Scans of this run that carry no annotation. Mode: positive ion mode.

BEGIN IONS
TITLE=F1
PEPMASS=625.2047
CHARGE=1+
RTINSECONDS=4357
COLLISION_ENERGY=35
487.2676 100
549.4818 6
567.3461 5
571.3371 4
606.5138 13
607.2546 25
END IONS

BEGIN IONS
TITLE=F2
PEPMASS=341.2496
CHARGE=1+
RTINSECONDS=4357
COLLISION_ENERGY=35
135.0348 4
247.3125 6
305.3233 4
323.2518 100
END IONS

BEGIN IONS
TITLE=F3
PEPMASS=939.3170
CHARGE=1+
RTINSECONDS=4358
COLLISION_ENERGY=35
272.3089 45
371.1588 51
510.3640 56
511.3441 57
627.3817 44
635.3550 94
746.4138 76
773.4590 47
801.3380 100
819.5137 63
851.4222 69
912.8604 44
921.7137 92
922.5304 79
END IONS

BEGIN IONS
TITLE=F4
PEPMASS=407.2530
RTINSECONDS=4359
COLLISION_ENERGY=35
260.2743 11
326.2274 8
361.2758 4
371.3119 100
372.2890 38
389.2712 70
390.2654 46
END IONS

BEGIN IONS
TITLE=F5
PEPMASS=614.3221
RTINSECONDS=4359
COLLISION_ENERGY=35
325.1486 18
477.8673 17
485.3636 15
550.0290 13
565.5181 21
568.7237 13
569.3439 15
581.4407 16
582.4506 14
585.7100 15
595.4940 100
596.4930 96
598.2007 17
605.6685 20
END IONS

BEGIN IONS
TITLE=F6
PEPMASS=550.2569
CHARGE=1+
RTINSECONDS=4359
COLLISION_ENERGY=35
403.2731 100
404.3124 86
421.2272 11
422.1897 5
475.3411 6
476.2460 8
533.2975 6
END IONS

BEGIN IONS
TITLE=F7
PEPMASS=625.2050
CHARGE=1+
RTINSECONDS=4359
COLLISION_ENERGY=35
487.3063 100
549.3358 8
567.3932 4
571.3050 5
606.3903 6
607.2164 20
END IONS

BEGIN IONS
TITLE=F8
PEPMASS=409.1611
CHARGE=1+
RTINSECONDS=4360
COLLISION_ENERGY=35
182.1729 29
229.1939 25
245.0579 6
289.0900 87
290.1842 19
349.3535 11
351.2591 11
373.3829 46
374.3416 22
379.3189 6
391.2503 100
392.2968 77
395.1299 6
400.4099 8
END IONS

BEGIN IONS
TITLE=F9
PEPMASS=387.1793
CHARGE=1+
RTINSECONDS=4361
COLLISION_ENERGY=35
118.9601 37
127.0163 43
137.0289 10
144.9245 12
203.0780 12
223.0679 5
233.0356 28
245.1065 13
263.1234 62
265.1740 31
281.1141 100
296.3703 6
369.3547 14
END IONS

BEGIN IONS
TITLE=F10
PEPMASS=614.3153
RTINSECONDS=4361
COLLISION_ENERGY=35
277.2261 18
467.2108 22
473.5678 20
525.2774 18
539.4578 50
540.8679 38
541.7694 19
577.5795 25
578.3947 23
581.2667 49
582.4319 54
595.3141 100
596.1771 100
605.1080 35
END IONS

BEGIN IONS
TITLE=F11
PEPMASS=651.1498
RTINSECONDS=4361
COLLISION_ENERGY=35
271.0589 100
433.2808 7
475.3049 6
519.1229 70
632.6604 10
633.5091 31
END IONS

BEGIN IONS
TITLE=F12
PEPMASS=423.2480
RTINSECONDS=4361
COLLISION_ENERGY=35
129.9731 5
147.0391 16
225.1332 34
277.3135 5
367.4230 9
377.3185 100
388.2740 5
391.2693 4
405.3072 78
406.3567 6
END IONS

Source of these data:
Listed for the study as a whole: Petroselinum crispum, blank sample
MS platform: LTQ-FT (Thermo Fisher Scientific)
This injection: cultivar: Paramount; organism: Petroselinum crispum; tissue: root; treatment: cultivation shelf grown
Title: LC-MS analysis of parsley
Accession: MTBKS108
